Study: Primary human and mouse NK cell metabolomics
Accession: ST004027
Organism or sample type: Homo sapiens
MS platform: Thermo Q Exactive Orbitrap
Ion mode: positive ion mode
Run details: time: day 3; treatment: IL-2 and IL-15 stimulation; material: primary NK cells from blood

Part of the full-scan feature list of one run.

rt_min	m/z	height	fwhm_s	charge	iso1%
1.07	296.051	9.1e3	46	-	-
1.07	143.154	9.0e3	40	-	-
1.07	113.119	7.1e3	36	-	-
1.07	127.123	5.0e3	17	-	-
1.07	350.304	4.5e3	20	-	-
1.07	194.080	4.4e3	17	-	-
1.07	96.079	4.3e3	43	-	-
1.07	168.102	3.9e3	20	-	-
1.07	100.025	3.8e3	36	-	-
1.07	145.101	3.8e3	33	-	-
1.07	207.017	3.8e3	43	-	-
1.07	169.133	3.7e3	33	-	-
1.07	136.087	3.6e3	26	-	-
1.07	118.069	3.5e3	36	-	-
1.12	319.705	1.3e4	43	-	-
1.12	231.134	4.7e3	20	-	-
1.12	89.079	4.5e3	43	-	-
1.12	316.187	3.8e3	26	-	-
1.18	234.089	5.4e3	16	-	-
1.18	246.133	5.3e3	23	-	-
1.18	178.986	5.1e3	23	-	-
1.18	158.117	4.6e3	33	-	-
1.18	150.112	3.9e3	33	-	-
1.23	112.076	1.2e4	23	-	-
1.23	170.081	5.5e3	49	-	-
1.23	203.107	4.3e3	23	-	-
1.23	204.066	3.9e3	26	-	-
1.23	103.956	3.9e3	46	-	-
1.23	123.092	3.4e3	20	-	-
1.28	112.120	5.6e3	69	-	-
1.28	91.095	5.0e3	33	-	-
1.28	242.158	5.0e3	69	-	-
1.28	314.304	4.8e3	23	-	-
1.28	143.039	3.9e3	16	-	-
1.34	113.109	1.4e4	23	-	-
1.34	503.123	7.0e3	26	-	-
1.34	245.149	4.7e3	69	-	-
1.34	199.096	4.7e3	20	-	-
1.34	318.154	3.8e3	30	-	-
1.45	95.061	6.2e4	59	-	-
1.45	489.389	4.8e3	46	-	-
1.70	137.096	1.1e5	23	-	-
1.70	718.538	1.0e5	20	-	-
1.70	161.132	9.9e4	18	-	-
1.70	89.841	8.4e4	11	-	-
1.75	115.076	1.1e5	20	-	-
1.75	151.112	9.6e4	30	-	-
1.75	781.592	9.1e4	23	-	-
1.80	78.174	1.0e5	12	-	-
1.80	197.153	1.0e5	30	-	-
1.85	731.603	1.0e5	18	-	-
1.85	139.075	7.7e4	12	-	-
1.90	813.677	1.1e5	19	-	-
1.95	183.101	8.5e4	10	-	-
1.95	313.175	8.0e4	19	-	-
1.95	140.107	7.5e4	29	-	-
1.95	241.154	6.9e4	16	-	-
1.95	169.122	6.5e4	13	-	-
2.00	124.087	1.1e5	10	-	-
2.00	221.170	1.0e5	10	-	-
2.00	109.065	4.5e4	10	-	-
2.00	257.149	4.4e4	36	-	-
2.00	200.128	4.3e4	10	-	-
2.06	172.116	9.3e4	45	-	-
2.06	160.097	3.3e4	20	-	-
2.11	90.092	1.0e5	92	-	-
2.11	212.103	8.7e4	29	-	-
2.11	319.504	7.5e4	23	-	-
2.11	215.094	6.7e4	33	-	-
2.11	212.108	4.1e4	29	-	-
2.11	805.554	2.1e4	10	-	-
2.11	209.068	1.7e4	26	-	-
2.11	252.048	1.6e4	29	-	-
2.17	172.097	6.7e4	23	-	-
2.17	326.377	2.9e4	13	-	-
2.17	153.138	2.6e4	13	-	-
2.17	212.112	2.0e4	29	-	-
2.17	96.081	1.8e4	13	-	-
2.17	334.310	1.1e4	115	-	-
2.17	140.070	1.0e4	105	-	-
2.22	138.091	4.2e4	20	-	-
2.22	124.076	3.3e4	16	-	-
2.22	368.352	2.6e4	16	-	-
2.22	98.097	1.6e4	138	-	-
2.22	105.034	1.4e4	46	-	-
2.28	181.026	7.2e4	13	-	-
2.28	243.087	6.1e4	19	-	-
2.28	128.953	5.3e4	102	-	-
2.28	152.070	4.1e4	29	-	-
2.28	139.123	4.0e4	19	-	-
2.28	125.107	3.3e4	99	-	-
2.28	208.154	3.2e4	33	-	-
2.28	265.069	2.6e4	13	-	-
2.28	174.055	2.6e4	19	-	-
2.28	298.346	2.5e4	26	-	-
2.28	206.139	2.0e4	23	-	-
2.28	131.118	1.8e4	36	-	-
2.28	166.975	1.7e4	26	-	-
2.28	98.060	1.4e4	108	-	-
2.28	322.318	1.3e4	76	-	-
